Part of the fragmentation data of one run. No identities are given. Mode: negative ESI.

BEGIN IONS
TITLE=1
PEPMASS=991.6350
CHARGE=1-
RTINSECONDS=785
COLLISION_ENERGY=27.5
73.995 6
91.972 16
91.978 44
107.038 6
112.987 100
669.581 8
773.770 7
795.635 11
END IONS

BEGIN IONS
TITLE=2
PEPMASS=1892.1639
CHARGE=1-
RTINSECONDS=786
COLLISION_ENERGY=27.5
159.510 49
180.974 79
204.656 56
248.961 100
285.255 73
292.942 80
319.424 77
365.195 84
403.938 68
439.135 80
635.892 96
656.643 96
863.267 77
END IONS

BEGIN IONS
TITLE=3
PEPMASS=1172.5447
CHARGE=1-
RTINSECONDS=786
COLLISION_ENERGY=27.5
91.972 17
91.978 27
112.987 100
129.129 7
180.974 14
224.095 9
248.961 12
633.671 10
END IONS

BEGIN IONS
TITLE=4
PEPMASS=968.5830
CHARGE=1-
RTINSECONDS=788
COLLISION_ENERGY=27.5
112.987 100
END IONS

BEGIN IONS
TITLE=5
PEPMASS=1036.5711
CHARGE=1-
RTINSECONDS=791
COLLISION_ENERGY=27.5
91.973 7
91.978 5
112.987 100
180.974 9
END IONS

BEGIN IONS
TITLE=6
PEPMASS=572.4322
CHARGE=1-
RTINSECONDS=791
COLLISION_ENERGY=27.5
91.972 35
91.979 30
173.155 8
368.002 9
381.288 11
530.816 10
572.435 100
END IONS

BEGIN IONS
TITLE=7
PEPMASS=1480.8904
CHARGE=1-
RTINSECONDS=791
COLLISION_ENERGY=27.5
179.992 28
215.002 26
251.216 30
258.829 27
306.083 84
364.699 27
421.292 28
545.048 32
726.756 35
1480.872 100
END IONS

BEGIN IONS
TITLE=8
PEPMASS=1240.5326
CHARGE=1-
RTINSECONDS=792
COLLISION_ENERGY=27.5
91.976 49
112.987 100
140.102 12
180.974 22
182.048 12
248.961 27
309.138 12
484.097 14
885.567 16
1079.331 14
END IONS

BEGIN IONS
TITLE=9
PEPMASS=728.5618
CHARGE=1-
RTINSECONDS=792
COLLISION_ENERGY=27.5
91.973 8
91.978 5
279.233 100
279.262 7
466.332 7
END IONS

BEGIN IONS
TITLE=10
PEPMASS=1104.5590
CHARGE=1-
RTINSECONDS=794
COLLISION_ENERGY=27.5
91.975 24
112.987 100
118.156 4
175.023 5
180.974 18
250.232 5
253.768 5
482.828 5
647.557 6
881.371 5
954.248 5
987.200 5
END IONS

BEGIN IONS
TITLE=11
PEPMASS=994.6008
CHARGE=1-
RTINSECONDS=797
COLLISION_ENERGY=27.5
74.898 8
89.901 9
91.975 50
109.022 9
112.987 100
118.853 11
167.069 9
179.180 9
287.283 10
298.724 12
405.247 10
471.125 10
778.613 11
END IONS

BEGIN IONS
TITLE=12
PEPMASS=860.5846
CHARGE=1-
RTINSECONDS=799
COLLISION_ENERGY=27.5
91.972 22
91.978 27
107.980 10
152.992 10
253.083 10
283.266 23
284.267 32
307.264 95
308.267 100
309.271 42
327.234 26
395.366 12
410.334 11
642.011 10
800.599 16
END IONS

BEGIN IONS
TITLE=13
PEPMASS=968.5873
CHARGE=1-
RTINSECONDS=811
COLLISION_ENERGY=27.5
82.062 9
91.974 34
112.987 100
199.065 10
354.804 9
407.911 12
493.468 10
511.918 10
545.988 10
549.818 11
676.937 11
722.349 10
END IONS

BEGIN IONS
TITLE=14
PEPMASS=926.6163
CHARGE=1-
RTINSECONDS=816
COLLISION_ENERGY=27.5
91.977 56
101.981 11
112.987 100
510.460 15
512.672 15
END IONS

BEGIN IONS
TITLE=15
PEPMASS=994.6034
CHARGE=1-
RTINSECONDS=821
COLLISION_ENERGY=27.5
91.975 49
112.987 100
116.023 9
223.833 10
299.320 10
354.750 11
689.016 10
718.404 10
778.838 10
934.758 10
END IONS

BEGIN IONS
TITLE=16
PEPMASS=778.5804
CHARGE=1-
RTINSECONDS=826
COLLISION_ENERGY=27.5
91.975 39
107.050 9
116.962 9
285.259 32
327.950 9
329.249 100
331.855 10
348.718 9
363.366 10
426.207 9
466.332 34
END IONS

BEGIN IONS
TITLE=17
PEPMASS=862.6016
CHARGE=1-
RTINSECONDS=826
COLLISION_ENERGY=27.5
83.095 18
91.976 100
171.140 19
242.061 22
283.243 30
303.234 35
327.233 49
399.810 21
END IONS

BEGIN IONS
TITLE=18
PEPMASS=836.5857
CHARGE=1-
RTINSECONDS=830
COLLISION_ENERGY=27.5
61.897 5
91.977 21
259.243 9
303.233 100
402.868 5
532.335 6
END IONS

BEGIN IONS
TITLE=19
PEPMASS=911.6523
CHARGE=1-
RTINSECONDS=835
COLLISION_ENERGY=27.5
63.958 9
91.975 41
112.987 100
153.028 9
157.071 10
184.831 9
377.345 9
636.326 12
783.634 17
END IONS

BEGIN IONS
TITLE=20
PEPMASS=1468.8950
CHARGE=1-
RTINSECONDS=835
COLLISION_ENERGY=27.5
101.026 12
113.026 8
116.037 10
143.036 6
154.052 7
158.047 23
161.047 5
179.058 5
186.042 4
202.073 5
218.068 9
262.093 10
306.083 100
634.619 11
796.672 6
958.723 12
1161.806 23
1468.885 83
END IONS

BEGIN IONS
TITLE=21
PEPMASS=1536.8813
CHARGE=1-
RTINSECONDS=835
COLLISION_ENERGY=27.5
113.026 10
116.036 10
222.014 8
306.082 55
310.058 9
328.065 32
646.460 9
846.055 11
846.235 12
1161.798 20
1468.890 100
END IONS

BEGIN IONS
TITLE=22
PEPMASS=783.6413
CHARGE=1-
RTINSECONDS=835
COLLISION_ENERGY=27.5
58.081 14
78.960 26
91.971 19
91.976 89
167.937 18
168.044 98
168.811 18
417.895 21
635.803 20
783.641 100
END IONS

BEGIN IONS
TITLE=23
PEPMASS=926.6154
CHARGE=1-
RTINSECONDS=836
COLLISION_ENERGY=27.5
91.973 53
112.987 100
551.272 17
701.131 17
END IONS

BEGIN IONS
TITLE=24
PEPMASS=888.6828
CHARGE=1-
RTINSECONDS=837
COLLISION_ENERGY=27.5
89.025 40
91.974 100
91.980 37
119.037 36
216.263 27
377.985 25
436.380 58
710.301 28
END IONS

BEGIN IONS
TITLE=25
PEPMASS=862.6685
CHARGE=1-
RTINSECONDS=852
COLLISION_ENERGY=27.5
91.973 100
91.979 64
200.204 31
281.172 33
392.267 33
494.076 43
END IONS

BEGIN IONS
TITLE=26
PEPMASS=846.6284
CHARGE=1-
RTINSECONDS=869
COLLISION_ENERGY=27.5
78.959 5
91.972 15
91.978 10
281.249 100
295.264 15
297.279 33
437.147 7
END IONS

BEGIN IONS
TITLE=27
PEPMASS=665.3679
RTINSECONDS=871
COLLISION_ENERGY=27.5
91.974 100
91.980 25
178.794 25
619.362 97
621.374 75
END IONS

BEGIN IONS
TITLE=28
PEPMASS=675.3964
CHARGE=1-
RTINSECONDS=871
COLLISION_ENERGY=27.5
91.972 32
91.977 100
164.827 30
224.791 34
237.867 27
312.331 27
312.375 29
336.262 26
336.415 28
529.463 80
585.398 51
587.412 40
631.406 43
END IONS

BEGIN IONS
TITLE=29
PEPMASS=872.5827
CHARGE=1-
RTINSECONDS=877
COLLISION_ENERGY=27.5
75.877 20
89.047 17
91.973 73
279.233 25
283.244 47
300.002 23
303.232 100
327.234 85
427.384 21
494.366 25
704.973 25
867.630 24
END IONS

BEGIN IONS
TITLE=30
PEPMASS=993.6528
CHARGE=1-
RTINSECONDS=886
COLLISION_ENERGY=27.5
91.974 11
112.987 100
797.651 17
END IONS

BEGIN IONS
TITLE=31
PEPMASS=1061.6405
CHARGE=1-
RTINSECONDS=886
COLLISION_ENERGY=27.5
91.977 14
112.987 100
180.974 8
797.661 4
END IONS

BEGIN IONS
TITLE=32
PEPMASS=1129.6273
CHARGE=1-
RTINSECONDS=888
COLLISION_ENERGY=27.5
91.973 15
112.987 100
180.975 18
248.961 15
END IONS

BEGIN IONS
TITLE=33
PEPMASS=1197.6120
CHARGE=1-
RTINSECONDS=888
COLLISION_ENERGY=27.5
91.977 36
112.987 100
124.834 6
180.974 17
195.945 6
248.960 28
END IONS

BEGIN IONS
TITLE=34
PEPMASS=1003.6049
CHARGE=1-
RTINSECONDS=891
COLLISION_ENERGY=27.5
78.959 24
91.973 41
91.979 25
94.984 15
102.950 36
146.940 100
161.920 16
190.930 26
465.479 18
469.905 17
877.262 20
END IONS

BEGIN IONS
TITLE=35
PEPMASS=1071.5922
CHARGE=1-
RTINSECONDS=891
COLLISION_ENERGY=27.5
91.972 100
91.978 93
132.937 42
141.011 44
170.938 39
190.929 41
257.114 51
318.111 45
706.130 64
714.956 52
840.998 49
END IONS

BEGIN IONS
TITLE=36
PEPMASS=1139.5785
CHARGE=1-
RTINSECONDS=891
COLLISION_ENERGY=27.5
91.976 100
112.987 18
123.872 20
228.807 24
229.250 20
251.937 21
331.068 21
END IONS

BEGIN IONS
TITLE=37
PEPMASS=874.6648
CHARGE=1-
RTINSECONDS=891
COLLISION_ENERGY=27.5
61.988 100
85.053 4
90.988 4
91.975 19
94.988 4
193.213 5
315.194 5
462.703 5
751.723 7
797.656 13
END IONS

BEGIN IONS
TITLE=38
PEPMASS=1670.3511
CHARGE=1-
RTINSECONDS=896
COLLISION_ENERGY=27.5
168.044 14
797.655 99
798.659 100
1267.266 5
END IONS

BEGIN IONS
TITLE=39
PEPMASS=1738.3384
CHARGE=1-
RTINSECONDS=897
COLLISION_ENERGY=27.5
123.783 8
124.239 7
142.018 8
155.167 10
168.043 10
179.041 9
204.179 13
336.773 12
429.207 13
797.656 100
798.659 79
954.966 15
1019.921 18
1175.518 16
1200.799 19
END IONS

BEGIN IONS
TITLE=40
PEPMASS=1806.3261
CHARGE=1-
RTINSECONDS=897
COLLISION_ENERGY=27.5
125.477 11
132.792 10
166.408 11
180.372 12
238.321 12
240.962 13
249.719 14
249.973 14
302.344 13
320.326 15
322.296 14
503.026 16
728.343 19
778.981 18
797.654 100
798.663 59
861.559 18
963.237 18
1050.546 17
1102.767 20
1331.742 20
1590.260 18
END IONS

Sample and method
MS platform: Thermo Q Exactive Orbitrap
Run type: pooled QC
Sample: material: Blood (plasma); chromatography: Reversed phase; Thermo Acclaim C30 (150 x 2.1mm,3um)
Study: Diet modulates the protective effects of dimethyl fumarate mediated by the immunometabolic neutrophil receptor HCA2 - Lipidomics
